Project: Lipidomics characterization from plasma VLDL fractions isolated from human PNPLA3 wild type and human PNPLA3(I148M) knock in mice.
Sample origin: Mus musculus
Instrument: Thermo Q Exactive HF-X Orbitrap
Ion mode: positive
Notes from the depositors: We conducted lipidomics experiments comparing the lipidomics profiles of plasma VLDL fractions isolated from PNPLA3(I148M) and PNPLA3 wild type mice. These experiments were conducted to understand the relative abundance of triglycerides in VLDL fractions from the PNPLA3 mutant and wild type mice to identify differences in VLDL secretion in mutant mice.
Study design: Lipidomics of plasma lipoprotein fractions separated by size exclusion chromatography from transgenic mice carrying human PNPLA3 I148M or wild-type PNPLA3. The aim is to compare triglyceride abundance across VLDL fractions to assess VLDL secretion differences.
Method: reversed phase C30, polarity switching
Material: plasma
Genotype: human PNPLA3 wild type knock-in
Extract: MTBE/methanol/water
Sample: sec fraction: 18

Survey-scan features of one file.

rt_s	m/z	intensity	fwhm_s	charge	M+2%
983	744.673	1.7e5	77	-	-
983	522.508	1.4e5	55	-	-
983	295.249	1.3e5	102	-	-
983	329.157	1.2e5	11	-	-
983	246.120	1.1e5	19	-	-
983	437.193	1.1e5	13	-	-
983	689.644	1.1e5	12	-	-
984	717.564	2.5e5	10	-	-
984	224.150	1.7e5	292	-	-
984	341.230	1.2e5	33	-	-
984	430.364	1.1e5	18	-	-
986	606.510	2.2e5	5	-	-
986	369.351	2.1e5	7	-	-
986	257.172	1.7e5	333	-	-
986	271.176	1.1e5	18	-	-
987	506.472	3.4e5	15	1	-
987	593.512	1.4e5	10	-	-
987	321.204	1.4e5	17	-	-
987	494.476	1.1e5	10	-	-
988	588.556	2.7e5	13	1	-
988	225.160	1.1e5	19	-	-
988	965.914	1.0e5	11	-	-
988	419.315	1.0e5	9	-	-
989	222.135	1.4e5	38	-	-
989	378.321	1.4e5	27	-	-
989	251.125	1.3e5	35	-	-
990	240.190	1.4e5	142	-	-
990	230.175	1.3e5	30	-	-
990	265.132	1.1e5	7	-	-
990	263.187	1.0e5	22	-	-
991	335.219	1.3e5	13	-	-
991	204.124	1.1e5	17	-	-
991	437.193	1.1e5	8	-	-
992	233.154	1.0e5	4	-	-
993	716.552	1.4e5	50	-	-
993	585.478	1.1e5	17	-	-
993	286.238	1.1e5	8	-	-
993	726.611	1.0e5	7	-	-
994	272.186	1.2e5	27	-	-
994	207.149	1.1e5	8	-	-
994	751.634	1.1e5	11	-	-
994	645.499	1.1e5	9	-	-
994	373.183	1.0e5	9	-	-
995	243.019	1.5e5	47	-	-
995	343.245	1.3e5	7	-	-
995	321.264	1.1e5	24	-	-
995	272.970	1.1e5	28	-	-
995	360.324	1.0e5	14	-	-
996	648.572	3.5e5	9	1	-
996	425.287	2.1e5	336	-	-
996	610.519	1.6e5	11	-	-
996	277.202	1.3e5	99	-	-
997	506.513	1.9e5	186	-	-
997	293.209	1.2e5	21	-	-
997	275.117	1.2e5	4	-	-
997	261.196	1.2e5	8	-	-
998	251.223	1.1e5	17	-	-
999	277.069	2.5e5	154	-	-
999	323.219	1.7e5	298	-	-
999	221.101	1.4e5	8	-	-
999	302.234	1.4e5	18	-	-
999	279.157	1.3e5	105	-	-
999	550.539	1.3e5	23	-	-
999	429.319	1.3e5	22	-	-
999	736.641	1.3e5	10	-	-
999	216.146	1.2e5	29	-	-
999	278.160	1.1e5	16	-	-
999	203.150	1.0e5	9	-	-
1000	240.181	1.1e5	15	-	-
1001	612.557	1.3e5	5	-	-
1001	265.177	1.3e5	9	-	-
1001	309.167	1.2e5	16	-	-
1001	365.192	1.2e5	15	-	-
1001	748.521	1.1e5	10	-	-
1001	381.340	1.0e5	19	-	-
1002	638.572	3.9e5	6	1	-
1002	643.528	1.6e5	5	-	-
1002	496.385	1.5e5	34	-	-
1002	667.663	1.2e5	31	-	-
1002	235.118	1.1e5	6	-	-
1002	409.198	1.0e5	19	-	-
1003	769.595	3.5e5	12	1	-
1003	241.202	3.4e5	420	-	-
1003	795.612	2.2e5	11	1	-
1003	307.249	1.3e5	13	-	-
1003	747.524	1.2e5	7	-	-
1003	281.160	1.2e5	30	-	-
1004	764.641	4.5e5	11	1	-
1004	790.652	2.2e5	9	1	-
1004	214.050	2.0e5	270	-	-
1004	240.171	1.6e5	78	-	-
1004	663.580	1.0e5	7	-	-
1005	1071.940	1.3e5	28	-	-
1005	740.579	1.2e5	27	-	-
1005	267.144	1.1e5	13	-	-
1006	381.150	1.4e5	29	-	-
1006	414.270	1.4e5	45	-	-
1006	392.288	1.2e5	5	-	-
1007	201.123	1.2e5	14	-	-
1007	281.234	1.1e5	25	-	-
1008	637.625	1.6e5	115	-	-
1008	578.571	1.4e5	56	-	-
1008	689.644	1.2e5	15	-	-
1008	307.188	1.2e5	9	-	-
1008	233.154	1.1e5	5	-	-
1008	228.117	1.0e5	11	-	-
1009	228.146	1.3e5	115	-	-
1009	256.191	1.0e5	9	-	-
1010	668.618	1.4e5	87	-	-
1010	551.241	1.3e5	26	-	-
1010	340.332	1.2e5	22	-	-
1010	437.193	1.2e5	12	-	-
1011	679.636	1.4e5	10	-	-
1011	333.240	1.3e5	56	-	-
1011	633.630	1.1e5	25	-	-
1012	214.180	1.5e5	55	-	-
1013	229.105	1.7e5	54	-	-
1013	497.425	1.5e5	301	-	-
1013	266.148	1.5e5	44	-	-
1013	271.176	1.4e5	16	-	-
1013	790.590	1.3e5	14	-	-
1013	211.144	1.3e5	9	-	-
1013	246.120	1.2e5	20	-	-
1013	494.476	1.2e5	15	-	-
1013	541.451	1.1e5	18	-	-
1013	726.612	1.0e5	6	-	-
1014	589.603	1.0e5	13	-	-
1015	270.156	1.4e5	18	-	-
1016	251.223	1.4e5	27	-	-
1016	360.324	1.2e5	18	-	-
1017	667.663	1.1e5	7	-	-
1018	230.124	3.9e5	424	-	-
1018	933.271	3.9e5	6	1	80
1018	959.287	2.9e5	4	1	77
1018	977.298	1.7e5	4	1	86
1018	339.214	1.4e5	122	-	-
1018	215.175	1.3e5	60	-	-
1018	263.149	1.2e5	11	-	-
1018	409.198	1.1e5	13	-	-
1019	717.614	1.8e5	136	-	-
1019	378.321	1.7e5	50	-	-
1019	207.149	1.6e5	45	-	-
1019	510.403	1.4e5	4	-	-
1019	747.524	1.4e5	12	-	-
1019	240.153	1.4e5	75	-	-
1019	546.286	1.3e5	33	-	-
1019	601.472	1.2e5	10	-	-
1019	341.157	1.1e5	11	-	-
1019	264.181	1.0e5	22	-	-
1020	291.254	1.4e5	127	-	-
1020	392.288	1.3e5	7	-	-
1020	365.192	1.1e5	11	-	-
1020	337.160	1.0e5	8	-	-
1020	233.154	1.0e5	6	-	-
1020	209.165	1.5e5	129	-	-
1020	364.305	1.1e5	10	-	-
1020	430.364	1.0e5	12	-	-
1022	740.579	1.2e5	13	-	-
1022	341.230	1.1e5	13	-	-
1022	343.246	1.1e5	24	-	-
1022	266.147	1.1e5	5	-	-
1022	230.175	1.1e5	16	-	-
1022	353.230	1.1e5	31	-	-
1022	770.689	1.1e5	20	-	-
1023	212.176	1.4e5	35	-	-
1023	265.177	1.2e5	5	-	-
1023	216.146	1.1e5	24	-	-
1024	256.087	1.3e5	160	-	-
1024	210.099	1.2e5	7	-	-
1024	438.228	1.2e5	9	-	-
1024	302.234	1.1e5	21	-	-
1025	729.687	2.5e5	7	-	-
1025	754.696	1.9e5	8	-	-
1025	381.340	1.5e5	32	-	-
1025	258.156	1.3e5	68	-	-
1025	557.446	1.2e5	67	-	-
1025	305.157	1.1e5	34	-	-
1025	320.256	1.1e5	6	-	-
1026	843.767	1.3e5	5	-	-
1026	413.324	1.3e5	7	-	-
1026	409.255	1.1e5	34	-	-
1027	728.676	2.1e5	5	-	-
1027	723.515	1.2e5	15	-	-
1028	552.478	4.9e5	11	1	-
1028	939.849	4.4e5	7	1	-
1028	563.444	4.1e5	11	1	-
1028	961.832	3.7e5	7	1	-
1028	558.488	3.6e5	10	1	-
1028	370.355	1.8e5	11	-	-
1028	235.191	1.4e5	26	-	-
1028	730.689	1.4e5	5	-	-
1028	242.035	1.2e5	9	-	-
1028	216.159	1.1e5	33	-	-
1028	248.187	1.1e5	11	-	-
1029	261.196	1.1e5	4	-	-
1029	271.177	1.0e5	4	-	-
1029	366.139	1.3e5	14	-	-
1030	549.485	2.3e5	13	-	-
1030	476.307	1.4e5	13	-	-
1030	753.614	1.2e5	8	-	-
